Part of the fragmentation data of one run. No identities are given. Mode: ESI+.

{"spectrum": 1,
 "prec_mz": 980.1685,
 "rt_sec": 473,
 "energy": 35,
 "msms": [[120.080, 412], [136.075, 423], [147.076, 348], [416.213, 999], [977.495, 353], [977.608, 399], [977.831, 466], [977.940, 704], [978.052, 423], [980.166, 889]]}

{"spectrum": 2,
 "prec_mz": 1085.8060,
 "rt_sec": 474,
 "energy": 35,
 "msms": [[120.080, 370], [136.075, 311], [178.283, 267], [178.293, 448], [288.155, 999], [1083.798, 413], [1083.925, 651], [1084.053, 484], [1084.180, 291], [1085.801, 721]]}

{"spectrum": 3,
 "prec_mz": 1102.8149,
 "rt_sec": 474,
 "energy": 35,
 "msms": [[120.080, 319], [136.075, 289], [147.076, 385], [178.285, 561], [248.123, 388], [416.213, 999], [1099.933, 525], [1100.057, 344], [1100.186, 341], [1102.812, 330]]}

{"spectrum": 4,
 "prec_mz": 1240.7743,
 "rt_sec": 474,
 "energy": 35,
 "msms": [[120.080, 70], [129.102, 67], [137.894, 73], [137.910, 77], [137.926, 61], [169.097, 86], [178.291, 95], [288.155, 240], [440.214, 65], [1240.776, 999]]}

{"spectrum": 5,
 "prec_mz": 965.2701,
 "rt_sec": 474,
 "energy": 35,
 "msms": [[120.080, 565], [136.075, 406], [178.284, 696], [178.294, 570], [288.155, 999], [952.147, 413], [952.485, 476], [963.493, 362], [963.602, 742], [963.709, 583]]}

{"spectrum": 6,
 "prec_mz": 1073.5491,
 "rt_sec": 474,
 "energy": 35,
 "msms": [[120.081, 169], [136.075, 153], [178.284, 145], [187.108, 855], [1050.164, 122], [1050.415, 105], [1071.050, 112], [1071.174, 115], [1071.675, 163], [1073.552, 999]]}

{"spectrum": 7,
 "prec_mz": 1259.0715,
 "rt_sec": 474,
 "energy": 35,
 "msms": [[120.080, 98], [129.102, 88], [139.942, 88], [248.123, 167], [398.202, 95], [416.213, 382], [440.212, 159], [1257.056, 98], [1257.204, 94], [1259.062, 999]]}

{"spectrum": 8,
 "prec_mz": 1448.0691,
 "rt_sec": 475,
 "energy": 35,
 "msms": [[120.080, 55], [129.102, 87], [136.075, 46], [160.876, 52], [160.895, 46], [169.097, 72], [178.292, 56], [288.155, 163], [440.214, 102], [1448.072, 999]]}

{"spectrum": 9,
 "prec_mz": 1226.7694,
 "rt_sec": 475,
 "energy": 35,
 "msms": [[120.081, 49], [129.102, 37], [136.075, 45], [136.290, 35], [136.306, 38], [136.322, 35], [178.291, 51], [187.108, 167], [440.215, 51], [1226.772, 999]]}

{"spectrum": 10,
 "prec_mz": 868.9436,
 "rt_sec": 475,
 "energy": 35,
 "msms": [[178.283, 999], [178.293, 820], [828.959, 371], [852.694, 355], [855.625, 369], [858.054, 435], [863.848, 353], [865.576, 375], [866.889, 583], [867.050, 577]]}

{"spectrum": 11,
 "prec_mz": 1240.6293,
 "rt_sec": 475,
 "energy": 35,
 "msms": [[129.102, 134], [137.894, 157], [169.097, 153], [178.290, 578], [288.155, 405], [440.214, 194], [1234.626, 192], [1238.624, 154], [1238.911, 164], [1240.625, 999]]}

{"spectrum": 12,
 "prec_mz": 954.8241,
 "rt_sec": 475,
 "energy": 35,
 "msms": [[120.080, 364], [136.075, 286], [149.599, 230], [149.609, 368], [149.619, 371], [149.629, 219], [187.107, 999], [928.771, 251], [938.446, 248], [951.209, 307]]}

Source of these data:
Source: Homo sapiens
Acquired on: Thermo Orbitrap Fusion Lumos Tribrid
Sample: treatment: CD19 CAR T cell therapy; time: day 28 after CAR T infusion; clinical group: leukemia, short-term responder to CD19 CAR T therapy; method: reversed-phase positive; material: bone marrow serum; sample source: Bone marrow serum
Title: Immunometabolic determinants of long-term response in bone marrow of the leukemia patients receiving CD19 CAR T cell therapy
